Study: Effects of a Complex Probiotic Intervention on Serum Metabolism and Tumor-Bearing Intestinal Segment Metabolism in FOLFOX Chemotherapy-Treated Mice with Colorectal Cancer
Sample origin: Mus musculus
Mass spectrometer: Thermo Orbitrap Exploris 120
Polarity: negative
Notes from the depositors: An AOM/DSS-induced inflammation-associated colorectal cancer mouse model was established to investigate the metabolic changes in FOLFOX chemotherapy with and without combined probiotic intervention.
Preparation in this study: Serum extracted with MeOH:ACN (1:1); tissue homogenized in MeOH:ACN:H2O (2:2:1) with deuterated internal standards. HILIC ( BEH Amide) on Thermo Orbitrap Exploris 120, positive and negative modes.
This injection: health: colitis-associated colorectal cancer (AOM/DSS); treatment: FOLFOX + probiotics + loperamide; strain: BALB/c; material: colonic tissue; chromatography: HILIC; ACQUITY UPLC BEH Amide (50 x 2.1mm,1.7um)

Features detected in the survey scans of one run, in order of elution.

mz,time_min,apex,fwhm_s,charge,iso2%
347.001,4.47,1.5e5,11,-,-
208.946,4.47,1.4e5,47,-,-
422.022,4.47,1.3e5,6,-,-
400.040,4.49,2.5e5,5,-,-
341.972,4.49,1.7e5,8,-,-
224.989,4.49,1.7e5,8,-,-
422.086,4.49,1.6e5,2,-,-
523.056,4.49,1.5e5,11,-,-
519.999,4.49,1.4e5,6,-,-
222.014,4.50,4.4e5,8,-,-
256.969,4.50,3.5e5,3,-,-
212.980,4.50,3.2e5,3,-,-
387.116,4.50,2.5e5,5,-,-
252.951,4.50,1.5e5,10,-,-
217.988,4.50,1.3e5,7,-,-
520.948,4.50,1.2e5,6,-,-
308.977,4.51,4.2e5,4,-,-
281.030,4.51,4.0e5,6,-,-
400.988,4.51,3.8e5,6,-,-
303.012,4.51,3.3e5,6,1,-
258.985,4.51,2.2e5,5,-,-
618.925,4.51,1.3e5,6,-,-
422.971,4.51,1.2e5,5,-,-
444.031,4.51,1.2e5,7,-,-
318.986,4.51,1.1e5,5,-,-
259.970,4.52,1.0e6,8,-,-
357.946,4.52,8.6e5,8,-,-
275.943,4.52,3.6e5,8,1,-
498.966,4.52,2.6e5,5,-,-
596.942,4.52,2.2e5,6,-,-
219.977,4.52,2.0e5,8,-,-
416.964,4.52,2.0e5,9,-,-
395.903,4.52,1.8e5,8,-,-
477.907,4.52,1.8e5,8,-,-
297.954,4.52,1.8e5,8,-,-
306.961,4.52,1.5e5,3,-,-
575.883,4.52,1.4e5,8,-,-
715.981,4.52,1.3e5,5,-,-
618.002,4.52,1.2e5,5,-,-
514.938,4.52,1.2e5,6,-,-
737.963,4.52,1.1e5,5,-,-
591.855,4.52,1.1e5,9,-,-
373.921,4.53,2.8e5,8,-,-
335.965,4.53,2.8e5,7,-,-
379.928,4.53,2.4e5,8,-,-
694.919,4.53,2.2e5,5,-,-
433.941,4.53,1.8e5,8,-,-
574.960,4.53,1.7e5,6,-,-
471.898,4.53,1.7e5,8,-,-
672.937,4.53,1.5e5,5,-,-
377.920,4.53,1.3e5,7,-,-
651.876,4.53,1.3e5,7,-,-
209.029,4.54,4.0e5,47,-,-
455.924,4.54,3.6e5,8,-,-
493.880,4.54,1.7e5,9,-,-
553.901,4.54,1.6e5,8,-,-
531.917,4.54,1.2e5,7,-,-
400.027,4.56,4.5e5,2,-,-
462.065,4.56,2.6e5,3,-,-
554.121,4.56,1.3e5,3,-,-
230.529,4.56,1.1e5,3,-,-
633.125,4.57,4.8e5,3,1,-
731.101,4.57,4.0e5,3,1,-
165.040,4.57,2.7e5,47,-,-
667.062,4.57,2.5e5,4,1,50
649.098,4.57,2.0e5,3,-,-
191.007,4.57,2.0e5,44,-,-
829.077,4.57,1.8e5,3,-,-
807.096,4.57,1.8e5,3,-,-
747.074,4.57,1.5e5,3,-,-
752.161,4.57,1.3e5,3,-,-
184.985,4.58,1.8e5,23,-,-
111.008,4.61,1.1e6,44,-,-
421.053,4.61,2.6e5,6,-,-
541.013,4.61,1.7e5,6,-,-
617.006,4.61,1.5e5,6,-,-
638.989,4.61,1.3e5,7,-,-
443.035,4.61,1.2e5,5,-,-
519.030,4.62,3.5e5,6,-,-
323.076,4.62,2.6e5,5,1,-
392.071,4.62,2.0e5,4,-,-
561.076,4.63,4.3e5,5,1,-
463.100,4.63,3.2e5,5,-,-
415.967,4.63,1.8e5,9,-,-
611.920,4.63,1.5e5,9,-,-
545.103,4.63,1.4e5,6,-,-
245.053,4.63,1.1e5,8,-,-
378.011,4.64,8.6e5,9,1,-
573.964,4.64,4.4e5,9,-,-
583.059,4.64,1.9e5,5,-,-
681.035,4.64,1.8e5,6,1,-
757.029,4.64,1.7e5,5,-,-
425.144,4.64,1.7e5,5,-,-
475.988,4.66,1.1e6,8,-,-
497.970,4.66,5.5e5,9,-,-
399.993,4.66,5.0e5,9,-,-
595.947,4.66,3.8e5,9,-,-
158.925,4.66,3.0e5,22,-,-
659.053,4.66,2.9e5,6,-,-
362.037,4.66,2.1e5,9,-,-
